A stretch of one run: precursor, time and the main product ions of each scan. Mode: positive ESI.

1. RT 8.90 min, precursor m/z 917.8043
strong (>30%): 265.259 565.961 578.518 601.523 603.534 675.975 677.975 678.977 789.991 911.625

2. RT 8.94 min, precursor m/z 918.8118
strong (>30%): 603.533
medium (5-30%): 249.924 321.926 453.949 545.953 565.962 604.531 677.980 885.785 917.287

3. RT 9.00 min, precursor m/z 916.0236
strong (>30%): 233.169 577.513 578.516 603.534 604.535 605.543 895.801 896.803 914.005 914.342

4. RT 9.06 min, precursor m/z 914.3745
strong (>30%): 117.091 175.130 215.136 233.177 577.519 578.517 603.531 604.537 895.796 896.792

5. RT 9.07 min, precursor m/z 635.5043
strong (>30%): 173.154 312.228 327.758 626.982 627.482 627.974 629.459
medium (5-30%): 161.134 299.241 553.082

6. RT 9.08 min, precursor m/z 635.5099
strong (>30%): 115.111 117.090 173.153 386.305 626.972 627.488 627.978 629.444 629.966
medium (5-30%): 107.969

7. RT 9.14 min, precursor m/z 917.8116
strong (>30%): 157.126 233.177 319.928 433.935 453.945 603.528 677.965 789.990 909.972 914.342

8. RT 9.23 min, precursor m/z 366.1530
strong (>30%): 243.106

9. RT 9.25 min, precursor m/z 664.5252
strong (>30%): 115.110 117.091 173.149 269.723 648.666 655.987 656.497 656.995 661.570 662.577

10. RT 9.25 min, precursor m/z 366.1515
strong (>30%): 112.088 129.985 164.925 214.970 243.107 307.138 309.208 313.255

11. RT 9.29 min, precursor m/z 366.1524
strong (>30%): 243.098 246.154 251.098 351.214 364.239

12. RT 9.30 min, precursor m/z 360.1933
strong (>30%): 105.033 163.076
medium (5-30%): 106.037 131.050 143.962 158.961 164.080 192.952 208.891

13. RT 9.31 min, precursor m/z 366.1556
strong (>30%): 243.099 284.159 319.276

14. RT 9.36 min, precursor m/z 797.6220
strong (>30%): 115.111 117.090 173.153 214.151 321.283
medium (5-30%): 329.178 506.772 697.491 791.939 794.320

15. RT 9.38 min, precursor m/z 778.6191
strong (>30%): 115.111 117.091 173.154 233.172 308.240 408.305 549.484 597.474 772.233 774.927

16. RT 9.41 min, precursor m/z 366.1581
strong (>30%): 107.085 243.107 244.093

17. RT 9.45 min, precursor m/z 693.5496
strong (>30%): 117.090 505.332 685.008 685.755 686.988 687.495 691.255 691.515 691.765 692.019

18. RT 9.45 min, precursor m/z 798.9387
strong (>30%): 117.092 173.153 175.132 231.198 233.173 791.948 797.268
medium (5-30%): 115.112 289.236 503.367

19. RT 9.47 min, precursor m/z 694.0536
strong (>30%): 115.077 117.091 233.176 505.334 621.412 685.520 691.040 691.246 691.511 691.754

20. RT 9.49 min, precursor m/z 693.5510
strong (>30%): 117.092 173.155 175.134 233.174 380.250 563.376 685.519 687.257 690.295 691.506

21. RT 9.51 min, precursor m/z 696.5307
strong (>30%): 693.533 694.036 694.537
medium (5-30%): 115.110 117.090 173.152 685.516 693.251 693.966 695.028

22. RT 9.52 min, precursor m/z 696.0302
strong (>30%): 693.531 694.032
medium (5-30%): 115.111 117.089 506.339 525.854 554.372 686.519 692.504 692.997

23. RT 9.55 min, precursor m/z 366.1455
strong (>30%): 366.140
medium (5-30%): 151.098 199.020 243.098 301.102

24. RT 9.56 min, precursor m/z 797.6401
strong (>30%): 117.092 173.154 175.130 231.195 233.189 291.218 301.216 487.320 792.253 794.579

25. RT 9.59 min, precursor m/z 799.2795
strong (>30%): 115.111 797.270 797.602
medium (5-30%): 117.089 173.155 174.151 175.132 233.179 792.254 797.703

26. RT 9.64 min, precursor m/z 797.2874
strong (>30%): 117.092 173.152 231.201 269.710 289.236 737.493 789.152 791.577 794.248 795.528

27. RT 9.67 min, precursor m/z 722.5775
strong (>30%): 115.107 117.092 224.169 231.192 714.037 719.277 719.771 719.873 720.298 720.774

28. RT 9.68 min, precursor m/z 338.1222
strong (>30%): 184.892 185.011 269.869 319.148 335.313 336.337

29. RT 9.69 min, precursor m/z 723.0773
strong (>30%): 720.517 721.320
medium (5-30%): 117.092 118.093 233.181 716.031 716.271 720.275 720.766 721.522

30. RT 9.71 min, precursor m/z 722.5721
strong (>30%): 115.115 117.090 173.152 175.131 563.385 714.051 719.077 720.068 720.269 720.530

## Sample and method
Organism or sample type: Homo sapiens
Acquired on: maXis
Study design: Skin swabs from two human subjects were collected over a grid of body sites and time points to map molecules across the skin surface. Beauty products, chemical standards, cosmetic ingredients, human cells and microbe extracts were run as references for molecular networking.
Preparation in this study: Skin swab extracts analysed by LC-MS/MS on a Bruker maXis qTOF; reference samples (standards, microbial cultures) run in the same way.
Material: skin swab
Dataset: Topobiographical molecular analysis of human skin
